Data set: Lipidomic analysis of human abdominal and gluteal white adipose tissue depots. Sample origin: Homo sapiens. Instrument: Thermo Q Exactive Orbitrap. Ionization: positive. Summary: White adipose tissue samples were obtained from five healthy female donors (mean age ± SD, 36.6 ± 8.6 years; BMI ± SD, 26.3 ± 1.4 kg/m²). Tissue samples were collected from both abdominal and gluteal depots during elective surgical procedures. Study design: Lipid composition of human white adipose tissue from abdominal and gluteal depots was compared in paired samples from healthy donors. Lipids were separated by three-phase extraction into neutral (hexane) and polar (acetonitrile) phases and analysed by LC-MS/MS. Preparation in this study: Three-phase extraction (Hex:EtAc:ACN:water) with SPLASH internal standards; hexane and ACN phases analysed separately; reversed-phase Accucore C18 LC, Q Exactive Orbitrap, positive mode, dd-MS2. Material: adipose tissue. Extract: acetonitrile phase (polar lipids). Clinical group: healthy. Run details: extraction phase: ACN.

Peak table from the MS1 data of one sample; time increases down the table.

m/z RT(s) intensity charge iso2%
541.4521 1228 5.2e4 - -
898.7882 1230 5.0e5 1 -
903.7432 1230 4.2e5 1 -
782.7247 1230 3.7e5 1 -
787.6788 1230 3.4e5 1 -
809.7438 1233 2.8e5 - -
814.6994 1233 2.2e5 - -
400.8284 1233 6.8e4 - -
829.6703 1233 6.3e4 - -
648.4640 1233 6.2e4 - -
833.2435 1233 5.7e4 - -
470.3336 1236 6.1e4 - -
1100.8132 1238 3.0e5 2 -
752.7918 1238 6.3e4 - -
255.9785 1238 5.9e4 - -
362.2909 1238 5.2e4 - -
928.8333 1241 4.8e5 1 26
973.7456 1241 1.3e5 - -
684.6136 1241 4.5e4 - -
615.4574 1244 6.3e4 - -
699.7974 1244 5.4e4 - -
298.2463 1246 6.3e4 - -
426.2189 1246 5.8e4 - -
415.1066 1246 5.4e4 - -
926.8175 1249 3.5e5 1 -
947.7298 1249 2.6e5 - -
931.7734 1249 2.2e5 1 -
601.5241 1249 9.7e4 - -
549.4884 1249 8.9e4 - -
432.3329 1249 7.9e4 - -
252.0507 1249 7.1e4 - -
709.5163 1249 5.9e4 - -
270.3162 1249 5.5e4 - -
769.5280 1252 2.8e5 1 -
764.5735 1252 1.6e5 - -
896.7977 1252 1.1e5 - -
593.4433 1252 7.2e4 - -
531.4092 1252 7.1e4 - -
390.3225 1252 6.5e4 - -
255.1961 1252 6.2e4 - -
402.8254 1252 6.1e4 - -
313.0979 1252 5.8e4 - -
862.7487 1252 5.6e4 - -
532.8830 1252 5.3e4 - -
730.5854 1257 4.4e5 1 -
713.5582 1257 1.9e5 - -
550.2193 1257 5.3e4 - -
373.2957 1257 5.2e4 - -
376.3068 1260 6.6e4 - -
635.8808 1260 6.1e4 - -
408.9192 1260 6.0e4 - -
1138.3242 1263 4.1e5 2 -
888.8029 1263 3.7e5 1 -
893.7593 1263 2.7e5 1 -
453.1672 1263 5.8e4 - -
417.3021 1263 5.4e4 - -
817.6707 1265 1.6e5 - -
619.3535 1265 6.5e4 - -
269.1753 1265 5.9e4 - -
637.4700 1265 5.1e4 - -
964.7858 1268 5.6e4 - -
575.1265 1268 5.0e4 - -
615.4577 1271 6.8e4 - -
261.0776 1271 6.3e4 - -
553.4612 1271 5.7e4 - -
426.2193 1271 5.3e4 - -
862.7880 1273 6.3e5 1 15
867.7440 1273 6.0e5 1 14
932.7792 1273 7.8e4 - -
432.9195 1273 5.1e4 - -
415.1067 1276 5.7e4 - -
817.7168 1276 5.6e4 - -
833.2436 1276 5.5e4 - -
457.2764 1276 5.2e4 - -
406.9539 1279 4.5e4 - -
356.3897 1281 5.2e4 - -
450.3590 1284 5.1e4 - -
325.2007 1284 4.7e4 - -
836.7720 1287 5.1e5 1 -
841.7275 1287 4.4e5 1 17
1175.3339 1287 3.2e5 2 -
1177.8321 1287 1.6e5 - -
787.8430 1287 9.7e4 - -
857.7022 1287 6.8e4 - -
570.4382 1287 6.4e4 - -
414.1842 1289 4.8e4 - -
290.8672 1292 6.0e4 - -
479.1076 1292 4.9e4 - -
930.8490 1295 4.1e5 1 26
926.8192 1295 1.5e5 1 -
975.7633 1295 1.1e5 - -
931.7759 1295 1.1e5 - -
816.5702 1295 5.8e4 - -
752.7924 1295 5.6e4 - -
294.2411 1295 5.4e4 - -
810.7556 1297 4.1e5 1 -
928.8343 1297 3.8e5 1 -
815.7112 1297 3.5e5 1 -
933.7899 1297 2.7e5 1 -
261.0929 1297 5.2e4 - -
307.1906 1300 6.7e4 - -
699.5976 1300 4.6e4 - -
522.3860 1303 6.6e4 - -
406.9538 1303 5.9e4 - -
949.7459 1306 2.9e5 1 -
577.5203 1306 1.6e5 - -
964.7853 1306 6.5e4 - -
300.2175 1306 6.2e4 - -
446.3486 1306 6.1e4 - -
427.2464 1306 5.7e4 - -
582.8636 1306 5.3e4 - -
264.9290 1306 5.1e4 - -
643.8360 1306 5.1e4 - -
333.3351 1311 5.4e4 - -
432.9194 1311 5.3e4 - -
326.3425 1311 5.2e4 - -
457.2758 1314 6.2e4 - -
729.5211 1314 5.9e4 - -
294.2413 1314 5.6e4 - -
672.5271 1319 6.1e4 - -
372.1671 1319 5.5e4 - -
855.8303 1322 7.8e4 - -
450.3586 1322 6.3e4 - -
974.8152 1322 5.8e4 - -
267.2325 1322 5.4e4 - -
536.8036 1322 5.2e4 - -
373.2955 1322 4.7e4 - -
571.4296 1325 5.9e4 - -
497.8325 1325 4.9e4 - -
761.2218 1325 4.6e4 - -
335.2214 1327 5.7e4 - -
325.2378 1327 5.3e4 - -
846.4866 1330 5.6e4 - -
845.7019 1333 1.5e5 - -
295.2126 1335 6.3e4 - -
542.9293 1335 6.1e4 - -
820.7404 1335 5.4e4 - -
263.1648 1335 5.2e4 - -
890.8196 1338 2.4e5 1 -
895.7748 1338 2.0e5 - -
417.3022 1338 5.0e4 - -
575.1267 1338 5.0e4 - -
426.2192 1340 5.8e4 - -
843.7431 1343 1.3e5 - -
274.8819 1343 5.7e4 - -
476.3310 1343 5.3e4 - -
528.9135 1346 5.4e4 - -
615.5810 1346 5.3e4 - -
869.7589 1348 2.1e5 1 -
864.8036 1348 2.1e5 1 -
930.8508 1351 2.7e5 1 -
935.8064 1351 2.5e5 1 -
638.3102 1351 5.1e4 - -
383.3165 1351 4.8e4 - -
554.4640 1354 4.8e4 - -
372.1671 1356 5.1e4 - -
303.1586 1356 5.0e4 - -
679.3684 1359 4.6e4 - -
846.4865 1362 4.6e4 - -
336.2387 1362 4.6e4 - -
838.7879 1365 1.6e5 1 -
844.7470 1365 7.9e4 - -
891.7862 1365 6.0e4 - -
879.7495 1365 5.1e4 - -
335.2567 1365 4.9e4 - -
264.9290 1365 4.7e4 - -
925.7638 1367 3.1e5 1 -
932.8645 1367 1.1e5 - -
306.2433 1367 6.8e4 - -
538.8010 1367 5.2e4 - -
684.6144 1370 5.1e4 - -
794.7251 1373 5.4e4 - -
837.7384 1373 4.7e4 - -
311.1273 1373 4.4e4 - -
436.8726 1378 5.1e4 - -
899.7480 1381 2.2e5 1 -
537.1678 1383 5.8e4 - -
593.5997 1386 6.5e4 - -
571.4296 1386 5.8e4 - -
450.3587 1386 5.8e4 - -
372.1366 1386 5.3e4 - -
454.8665 1389 4.8e4 - -
531.4095 1391 5.8e4 - -
271.1159 1391 5.2e4 - -
376.3069 1391 5.2e4 - -
643.8364 1394 5.5e4 - -
417.3021 1394 5.1e4 - -
414.1842 1394 4.7e4 - -
894.8087 1394 4.4e4 - -
852.8027 1397 3.9e5 1 20
857.7588 1397 3.0e5 1 -
363.1723 1397 5.7e4 - -
888.7668 1397 4.7e4 - -
701.2565 1399 6.3e4 - -
453.1670 1399 5.2e4 - -
923.8142 1399 4.9e4 - -
450.8967 1399 4.9e4 - -
328.2570 1399 4.6e4 - -
461.3284 1402 5.5e4 - -
504.3214 1402 5.3e4 - -
557.8648 1402 4.9e4 - -
729.5208 1402 4.8e4 - -
635.8811 1405 6.3e4 - -
558.5110 1405 5.7e4 - -
336.2389 1407 5.0e4 - -
898.7956 1413 6.7e4 - -
306.2434 1413 5.2e4 - -
341.2690 1413 4.4e4 - -
852.7317 1415 5.3e4 - -
402.3587 1415 5.0e4 - -
833.2429 1415 4.9e4 - -
894.8087 1415 4.3e4 - -
372.1671 1418 5.4e4 - -
465.3625 1418 4.5e4 - -
845.8017 1421 6.4e4 - -
328.2572 1421 4.8e4 - -
932.8672 1423 1.2e5 1 -
937.8217 1423 1.0e5 1 -
585.4780 1423 4.8e4 - -
261.0930 1423 4.8e4 - -
436.8591 1423 4.5e4 - -
582.8640 1426 4.7e4 - -
427.2464 1429 7.4e4 - -
761.2221 1429 5.2e4 - -
556.9445 1429 5.0e4 - -
476.3312 1429 5.0e4 - -
450.8970 1429 4.4e4 - -
299.1479 1429 4.4e4 - -
418.3499 1431 5.1e4 - -
409.2728 1431 4.1e4 - -
408.9187 1434 5.3e4 - -
625.8517 1434 5.2e4 - -
593.4435 1434 4.7e4 - -
906.8530 1439 2.5e5 1 -
911.8061 1439 2.4e5 1 -
820.7411 1439 5.1e4 - -
373.2958 1439 4.7e4 - -
532.8830 1439 4.7e4 - -
675.4157 1439 4.5e4 - -
379.2531 1442 4.8e4 - -
363.1725 1445 5.6e4 - -
684.6142 1445 5.6e4 - -
767.7860 1445 5.3e4 - -
263.0822 1445 4.5e4 - -
271.1160 1445 4.3e4 - -
326.2333 1447 5.7e4 - -
280.2359 1447 5.0e4 - -
358.3687 1447 5.0e4 - -
396.9079 1450 4.8e4 - -
588.5531 1450 4.2e4 - -
415.2126 1453 4.3e4 - -
542.9293 1455 6.0e4 - -
880.8332 1458 1.0e5 1 -
885.7900 1458 9.3e4 - -
436.8590 1458 5.5e4 - -
703.8690 1458 4.7e4 - -
303.2901 1458 4.3e4 - -
461.3659 1461 5.1e4 - -
300.2176 1463 6.5e4 - -
633.8081 1463 5.9e4 - -
504.3212 1463 5.4e4 - -
356.2895 1463 5.0e4 - -
659.5155 1466 6.1e4 - -
341.0944 1466 5.0e4 - -
610.5426 1466 4.9e4 - -
577.5202 1469 5.7e4 - -
837.7377 1469 4.6e4 - -
688.5229 1471 6.5e4 - -
460.2937 1471 5.2e4 - -
272.2227 1471 4.4e4 - -
464.9127 1474 6.0e4 - -
325.2379 1474 5.5e4 - -
833.2430 1474 5.5e4 - -
726.6258 1477 5.2e4 - -
674.7761 1477 4.9e4 - -
326.3427 1477 4.8e4 - -
328.2571 1479 5.9e4 - -
280.2358 1479 5.2e4 - -
260.9496 1479 4.9e4 - -
794.7256 1479 4.9e4 - -
554.4637 1479 4.8e4 - -
888.7669 1482 6.6e4 - -
402.3587 1482 5.5e4 - -
820.7797 1482 4.8e4 - -
369.4295 1485 5.4e4 - -
679.3681 1485 4.7e4 - -
369.2645 1485 4.3e4 - -
974.8148 1487 5.6e4 - -
329.3615 1487 4.9e4 - -
585.4783 1487 4.5e4 - -
298.2025 1487 4.0e4 - -
770.8528 1490 2.4e5 - -
281.2119 1490 5.3e4 - -
270.3162 1490 5.2e4 - -
696.5795 1490 4.3e4 - -
450.8970 1493 5.8e4 - -
879.7487 1493 5.6e4 - -
615.5804 1493 4.7e4 - -
450.3588 1495 4.9e4 - -
436.8590 1495 4.7e4 - -
504.3215 1500 5.4e4 - -
368.8839 1500 5.3e4 - -
675.4160 1500 5.0e4 - -
305.1731 1500 4.4e4 - -
896.7986 1503 8.5e4 - -
762.8215 1503 8.5e4 - -
699.5978 1503 5.7e4 - -
672.7792 1503 5.3e4 - -
362.2912 1503 4.6e4 - -
291.8722 1503 4.0e4 - -
392.9376 1506 5.2e4 - -
460.9255 1508 8.6e4 - -
312.2536 1508 5.8e4 - -
703.8684 1508 4.6e4 - -
838.8400 1511 1.5e5 - -
567.8937 1511 9.4e4 - -
683.6030 1511 6.4e4 - -
385.2107 1511 5.2e4 - -
299.1477 1511 4.8e4 - -
413.2387 1511 4.2e4 - -
325.2008 1514 5.7e4 - -
409.3731 1514 4.8e4 - -
729.5214 1514 4.7e4 - -
432.9194 1516 6.4e4 - -
446.3486 1516 5.4e4 - -
303.1397 1516 5.1e4 - -
303.2902 1516 5.0e4 - -
532.8832 1516 4.7e4 - -
347.3165 1516 4.6e4 - -
478.9287 1516 4.2e4 - -
457.2761 1522 5.4e4 - -
391.3421 1522 5.2e4 - -
863.7543 1522 4.4e4 - -
450.8970 1524 4.7e4 - -
286.9078 1524 4.5e4 - -
489.8772 1527 6.3e4 - -
830.8088 1527 5.5e4 - -
820.7405 1527 4.5e4 - -
575.8488 1530 6.4e4 - -
390.3226 1530 5.3e4 - -
481.2851 1530 5.2e4 - -
582.8642 1530 5.2e4 - -
267.2325 1530 4.9e4 - -
406.9538 1535 6.6e4 - -
528.9135 1535 6.3e4 - -
675.4161 1535 5.8e4 - -
846.4867 1535 5.4e4 - -
641.4681 1535 5.4e4 - -
907.7814 1535 4.9e4 - -
610.5425 1535 4.5e4 - -
561.1110 1538 5.7e4 - -
908.7926 1538 5.3e4 - -
906.8281 1540 8.9e4 - -
886.7685 1540 6.3e4 - -
810.7530 1540 4.9e4 - -
369.4293 1540 4.8e4 - -
703.8690 1540 4.8e4 - -
556.9445 1543 6.6e4 - -
891.7858 1543 6.0e4 - -
509.3895 1543 5.5e4 - -
260.9496 1543 4.3e4 - -
304.2490 1543 4.2e4 - -
356.2894 1546 5.5e4 - -
585.4782 1548 5.9e4 - -
369.2644 1548 4.8e4 - -
913.7873 1551 4.7e4 - -
964.7863 1554 6.7e4 - -
685.4946 1556 5.1e4 - -
271.1159 1556 5.1e4 - -
413.2385 1556 4.4e4 - -
296.2310 1559 5.4e4 - -
627.2379 1559 4.8e4 - -
657.5873 1562 7.3e4 - -
475.4158 1562 4.4e4 - -
464.9127 1564 6.1e4 - -
837.7374 1564 6.0e4 - -
383.3166 1564 5.3e4 - -
270.3162 1564 4.7e4 - -
660.2925 1564 4.4e4 - -
820.7797 1567 6.1e4 - -
761.2223 1567 5.9e4 - -
338.3425 1567 4.7e4 - -
402.3586 1567 4.3e4 - -
422.3273 1570 1.3e5 - -
450.3589 1570 7.1e4 - -
542.9291 1570 5.9e4 - -
478.9283 1570 4.9e4 - -
427.2463 1572 6.3e4 - -
476.3310 1572 5.9e4 - -
341.0945 1572 5.2e4 - -
615.5804 1572 4.6e4 - -
352.9848 1578 5.3e4 - -
300.8962 1578 4.8e4 - -
696.5789 1580 4.5e4 - -
575.8488 1583 6.4e4 - -
532.3859 1583 5.0e4 - -
351.2531 1586 5.5e4 - -
353.2308 1588 4.8e4 - -
381.3417 1588 4.7e4 - -
557.8649 1591 5.6e4 - -
